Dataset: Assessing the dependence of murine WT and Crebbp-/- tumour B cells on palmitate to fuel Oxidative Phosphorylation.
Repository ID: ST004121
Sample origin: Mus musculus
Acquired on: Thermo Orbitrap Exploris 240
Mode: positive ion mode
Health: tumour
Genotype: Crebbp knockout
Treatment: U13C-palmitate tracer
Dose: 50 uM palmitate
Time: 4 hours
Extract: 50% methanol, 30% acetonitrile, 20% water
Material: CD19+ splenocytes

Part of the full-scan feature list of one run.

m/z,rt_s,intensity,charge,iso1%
299.160,424,8.1e4,-,-
551.210,424,7.6e4,-,-
241.216,424,6.8e4,-,-
149.060,424,6.2e4,-,-
191.111,424,5.7e4,-,-
187.108,426,1.5e5,-,-
336.181,426,7.4e4,-,-
248.113,426,5.6e4,-,-
118.086,427,1.0e6,-,-
162.112,427,5.9e5,-,-
559.158,427,1.0e5,-,-
406.203,427,8.4e4,-,-
211.169,427,7.9e4,-,-
405.173,427,8.6e4,-,-
235.076,427,5.8e4,-,-
229.118,427,5.7e4,-,-
263.074,428,2.5e5,-,-
616.288,428,8.1e4,-,-
442.157,428,7.6e4,-,-
175.123,429,5.3e5,-,-
383.205,429,8.8e4,-,-
234.084,429,7.5e4,-,-
410.141,429,7.1e4,-,-
290.598,429,6.9e4,-,-
181.122,429,6.3e4,-,-
421.174,429,6.0e4,-,-
317.171,429,5.7e4,-,-
405.190,429,5.7e4,-,-
289.139,429,5.5e4,-,-
250.051,430,1.1e6,-,-
213.095,430,9.6e5,-,-
102.055,430,9.3e5,-,-
162.113,430,8.1e5,-,-
656.253,430,6.9e5,1,25
74.060,430,5.9e5,-,-
339.621,430,4.3e5,2,26
578.274,430,2.6e5,-,-
461.139,430,2.4e5,1,16
160.133,430,2.3e5,-,-
168.069,430,2.2e5,-,-
292.036,430,2.1e5,-,-
445.667,430,1.9e5,-,-
474.162,430,1.7e5,-,-
224.128,430,1.6e5,-,-
204.123,430,1.6e5,-,-
323.175,430,1.5e5,-,-
550.709,430,1.5e5,-,-
270.148,430,9.4e4,-,-
427.154,430,8.5e4,-,-
369.100,430,7.8e4,-,-
208.133,430,7.2e4,-,-
492.238,430,6.6e4,-,-
290.072,430,6.6e4,-,-
502.276,430,6.5e4,-,-
226.107,430,6.3e4,-,-
189.123,430,5.9e4,-,-
222.149,430,5.6e4,-,-
634.271,430,5.6e4,-,-
664.117,430,5.5e4,-,-
139.050,430,5.1e4,-,-
375.117,431,1.5e5,-,-
164.029,431,1.3e5,-,-
216.066,431,1.2e5,-,-
336.612,431,1.1e5,-,-
241.130,431,9.2e4,-,-
154.086,431,6.1e4,-,-
206.139,431,5.8e4,-,-
258.153,431,5.3e4,-,-
331.153,432,2.0e5,-,-
193.095,432,1.8e5,-,-
157.097,432,7.9e4,-,-
321.100,432,6.1e4,-,-
251.054,433,8.8e4,-,-
518.114,433,6.9e4,-,-
414.141,433,6.3e4,-,-
236.150,433,6.1e4,-,-
212.121,434,5.4e4,-,-
596.092,434,5.4e4,-,-
382.201,435,4.6e5,-,-
405.199,435,3.7e5,-,-
276.192,435,2.9e5,1,15
261.121,435,8.7e4,-,-
237.076,435,5.6e4,-,-
349.118,436,1.3e5,-,-
191.103,436,1.2e5,-,-
487.280,436,9.4e4,-,-
592.162,436,8.7e4,-,-
307.026,436,5.2e4,-,-
212.100,437,1.1e6,-,-
212.103,437,5.1e5,-,-
290.123,437,1.3e5,-,-
203.052,437,9.6e4,-,-
235.077,437,8.6e4,-,-
402.128,437,8.1e4,-,-
252.049,437,6.0e4,-,-
280.092,437,5.3e4,-,-
118.086,438,9.4e5,-,-
570.180,438,4.3e5,1,18
574.095,438,2.5e5,1,25
381.074,438,1.1e5,-,-
695.194,438,8.4e4,-,-
175.133,438,5.7e4,-,-
785.183,438,5.2e4,-,-
169.986,439,2.1e5,-,-
162.113,439,2.0e5,-,-
359.092,439,1.9e5,-,-
329.005,439,9.2e4,-,-
673.213,439,8.4e4,-,-
500.071,439,7.5e4,-,-
486.102,439,7.3e4,-,-
527.143,439,7.0e4,-,-
172.110,439,5.6e4,-,-
484.107,440,7.1e5,-,-
391.284,440,1.1e5,-,-
176.092,440,1.0e5,-,-
194.102,440,8.2e4,-,-
162.076,440,6.6e4,-,-
236.128,440,5.1e4,-,-
859.151,441,3.4e5,-,-
609.122,441,2.3e5,-,-
337.110,441,1.7e5,-,-
212.082,441,1.1e5,-,-
861.148,441,8.9e4,-,-
796.643,441,5.9e4,-,-
204.995,441,5.6e4,-,-
587.139,441,4.3e5,1,14
524.051,441,8.5e4,-,-
400.029,441,7.9e4,-,-
401.214,441,6.4e4,-,-
425.363,441,6.3e4,-,-
246.022,441,5.5e4,-,-
398.033,442,6.4e5,-,-
712.154,442,3.2e5,1,23
462.125,442,2.4e5,-,-
810.133,442,1.5e5,-,-
212.053,442,1.3e5,-,-
395.025,442,1.2e5,-,-
387.036,442,7.0e4,-,-
520.088,442,6.0e4,-,-
376.051,443,7.8e5,-,-
648.063,443,3.1e5,1,27
127.021,443,1.3e5,-,-
378.047,443,1.2e5,-,-
718.198,443,1.2e5,-,-
438.061,443,1.1e5,-,-
247.140,443,1.0e5,-,-
270.010,443,8.8e4,-,-
643.107,443,7.3e4,-,-
393.078,443,5.1e4,-,-
523.048,444,5.9e5,-,-
143.049,444,3.8e5,-,-
518.093,444,2.9e5,-,-
751.096,444,2.8e5,1,17
174.087,444,2.2e5,-,-
876.110,444,1.9e5,1,35
882.154,444,1.2e5,-,-
753.606,444,1.1e5,1,49
710.570,444,1.0e5,-,-
768.122,444,9.8e4,-,-
854.195,444,9.1e4,-,-
699.579,444,9.1e4,2,66
837.169,444,7.2e4,-,-
225.185,444,5.8e4,-,-
632.125,445,3.2e5,1,21
413.998,445,1.4e5,-,-
212.138,445,1.4e5,-,-
765.108,445,1.1e5,-,-
108.011,445,9.2e4,-,-
808.145,445,7.2e4,-,-
125.071,445,5.5e4,-,-
604.130,445,5.2e4,-,-
773.078,446,7.1e5,1,18
507.110,446,5.2e5,1,15
757.139,446,1.9e5,1,19
257.080,446,1.8e5,-,-
525.044,446,1.3e5,-,-
514.276,446,1.2e5,1,43
779.121,446,9.6e4,-,-
898.092,446,7.8e4,-,-
811.159,446,6.8e4,-,-
167.048,446,6.3e4,-,-
377.055,446,6.0e4,-,-
650.059,446,5.7e4,-,-
148.095,446,5.1e4,-,-
164.143,447,4.3e5,-,-
133.063,447,2.2e5,-,-
144.982,447,1.8e5,-,-
128.082,447,1.4e5,-,-
585.556,447,1.2e5,-,-
212.109,447,1.0e5,-,-
325.143,447,9.5e4,-,-
210.043,447,9.2e4,-,-
795.060,447,8.7e4,-,-
212.077,447,7.8e4,-,-
692.098,447,7.1e4,-,-
336.088,447,6.4e4,-,-
843.212,447,5.9e4,-,-
711.569,447,5.4e4,-,-
92.062,448,3.6e5,-,-
212.105,448,2.2e5,-,-
114.055,448,2.0e5,-,-
133.074,448,1.9e5,-,-
593.183,448,1.4e5,-,-
715.128,448,1.4e5,-,-
529.092,448,1.1e5,-,-
362.084,448,9.5e4,-,-
182.085,448,8.7e4,-,-
226.995,448,5.3e4,-,-
255.232,448,5.3e4,-,-
212.090,449,7.3e5,-,-
465.099,449,3.5e5,-,-
590.114,449,1.7e5,-,-
628.592,449,1.3e5,-,-
132.086,449,1.1e5,-,-
860.152,449,1.0e5,-,-
118.086,450,7.7e5,-,-
215.070,450,2.7e5,-,-
404.077,450,9.7e4,-,-
551.172,450,8.6e4,-,-
676.187,450,7.4e4,-,-
277.199,450,7.2e4,-,-
492.238,450,5.8e4,-,-
734.137,451,2.0e5,1,34
472.265,451,1.8e5,-,-
273.019,451,8.8e4,-,-
546.614,451,7.8e4,-,-
671.629,451,6.5e4,-,-
212.115,451,6.4e4,-,-
481.098,451,5.9e4,-,-
801.202,451,5.8e4,-,-
545.030,451,5.2e4,-,-
484.107,452,7.4e5,1,12
148.004,452,4.4e5,-,-
93.065,452,2.1e5,-,-
280.092,452,1.9e5,-,-
420.015,452,1.3e5,-,-
212.138,452,1.1e5,-,-
500.072,452,1.0e5,-,-
168.096,452,9.1e4,-,-
295.001,452,7.9e4,-,-
330.010,452,7.6e4,-,-
301.143,452,6.9e4,-,-
524.135,452,6.5e4,-,-
491.180,452,6.0e4,-,-
388.342,452,5.6e4,-,-
820.209,452,5.6e4,-,-
117.102,452,5.4e4,-,-
95.061,453,1.1e6,-,-
343.164,453,9.6e5,1,11
133.074,453,7.1e5,-,-
230.096,453,1.7e5,-,-
315.301,453,1.3e5,-,-
506.088,453,1.0e5,-,-
469.198,453,8.5e4,-,-
212.143,453,5.3e4,-,-
169.986,453,2.5e5,-,-
113.090,453,1.3e5,-,-
464.636,453,9.7e4,-,-
414.141,453,8.1e4,-,-
421.599,453,8.0e4,-,-
405.191,453,6.7e4,-,-
170.129,453,5.5e4,-,-
294.134,453,5.4e4,-,-
132.081,454,3.3e5,-,-
405.200,454,2.9e5,-,-
132.081,454,2.3e5,-,-
359.092,454,2.3e5,-,-
193.095,454,1.5e5,-,-
527.143,454,1.1e5,1,37
114.066,454,9.7e4,-,-
486.102,454,8.7e4,-,-
344.032,454,7.1e4,-,-
570.180,455,3.9e5,1,21
146.118,455,2.9e5,-,-
381.074,455,1.6e5,-,-
216.066,455,1.0e5,-,-
695.195,455,8.7e4,-,-
203.052,455,7.6e4,-,-
413.119,456,7.3e4,-,-
170.058,457,3.2e5,-,-
592.162,457,1.0e5,-,-
434.039,457,5.9e4,-,-
250.051,458,9.1e5,-,-
129.066,458,3.1e5,-,-
110.071,458,2.5e5,-,-
406.203,458,9.4e4,-,-
381.146,458,9.3e4,-,-
475.627,458,5.8e4,-,-
234.085,458,5.4e4,-,-
406.223,458,5.1e4,-,-
291.069,459,1.2e5,-,-
212.033,459,9.1e4,-,-
616.287,459,7.2e4,-,-
252.049,459,5.8e4,-,-
467.147,459,5.6e4,-,-
406.189,460,9.5e4,-,-
123.040,460,8.8e4,-,-
235.077,460,6.4e4,-,-
166.975,460,6.0e4,-,-
290.035,461,5.9e4,-,-
511.733,461,5.6e4,-,-
217.130,462,9.7e5,-,-
219.136,462,7.3e5,-,-
110.027,462,4.3e5,-,-
321.115,462,7.2e4,-,-
256.059,462,7.1e4,-,-
507.672,462,6.6e4,-,-
106.086,463,2.4e5,-,-
447.691,463,9.9e4,-,-
275.091,463,6.1e4,-,-
445.667,463,5.9e4,-,-
502.728,463,5.9e4,-,-
102.091,463,5.8e4,-,-
314.179,463,5.3e4,-,-
367.165,464,3.3e5,1,19
339.621,464,3.0e5,-,-
461.139,464,2.0e5,-,-
550.709,464,9.0e4,-,-
427.154,464,6.9e4,-,-
613.217,464,6.7e4,-,-
656.253,465,4.0e5,1,29
152.032,465,1.7e5,-,-
405.209,465,1.5e5,-,-
218.133,465,9.7e4,-,-
423.647,465,9.5e4,-,-
189.123,465,8.2e4,-,-
210.072,465,7.8e4,-,-
95.061,466,1.1e6,-,-
191.040,466,4.9e5,-,-
402.128,466,4.7e5,-,-
130.046,466,1.4e5,-,-
178.059,466,1.2e5,-,-
416.028,466,1.1e5,-,-
89.051,466,1.0e5,-,-
521.126,466,5.3e4,-,-
666.133,467,2.0e5,1,18
147.083,467,1.6e5,-,-
147.100,467,1.4e5,-,-
150.086,467,1.1e5,-,-
399.120,467,1.0e5,-,-
396.111,467,8.9e4,-,-
340.123,467,7.5e4,-,-
582.273,467,6.2e4,-,-
377.138,467,5.9e4,-,-
380.134,467,5.4e4,-,-
207.014,467,5.2e4,-,-
185.032,467,4.3e5,-,-
152.032,467,3.4e5,-,-
151.048,467,2.9e5,-,-
331.093,467,2.4e5,-,-
315.115,467,1.4e5,-,-
226.050,467,1.3e5,-,-
499.144,467,1.2e5,-,-
505.161,467,1.1e5,-,-
381.150,467,1.1e5,-,-
855.641,467,1.1e5,-,-
245.150,467,9.2e4,-,-
548.198,467,9.0e4,-,-
436.142,467,8.4e4,-,-
337.097,467,5.8e4,-,-
161.107,468,9.2e5,-,-
315.128,468,7.5e5,1,15
477.162,468,4.0e5,-,-
337.110,468,2.5e5,-,-
129.066,468,2.2e5,-,-
542.181,468,1.7e5,-,-
591.234,468,1.6e5,-,-
461.184,468,1.5e5,-,-
353.075,468,8.0e4,-,-
238.107,468,7.9e4,-,-
529.287,468,6.7e4,-,-
483.167,468,5.6e4,-,-
658.249,468,5.3e4,-,-
148.074,469,1.1e6,1,6
293.146,469,7.4e5,1,13
340.154,469,1.3e5,-,-
151.090,469,1.2e5,-,-
388.129,469,8.4e4,-,-
526.203,469,8.0e4,-,-
423.193,469,6.2e4,-,-
214.088,469,5.9e4,-,-
403.131,469,5.8e4,-,-
185.117,469,5.4e4,-,-
380.146,470,7.2e5,-,-
171.076,470,2.6e5,-,-
225.054,470,2.5e5,-,-
855.942,470,1.7e5,-,-
131.047,470,1.4e5,-,-
493.107,470,1.1e5,-,-
152.093,470,9.8e4,-,-
80.050,470,6.6e4,-,-
198.120,470,6.1e4,-,-
475.097,470,5.7e4,-,-
146.092,471,2.2e5,-,-
147.101,471,2.0e5,-,-
147.067,471,1.4e5,-,-
226.995,471,7.8e4,-,-
516.122,472,1.8e5,-,-
147.063,472,9.5e4,-,-
202.081,472,5.4e4,-,-
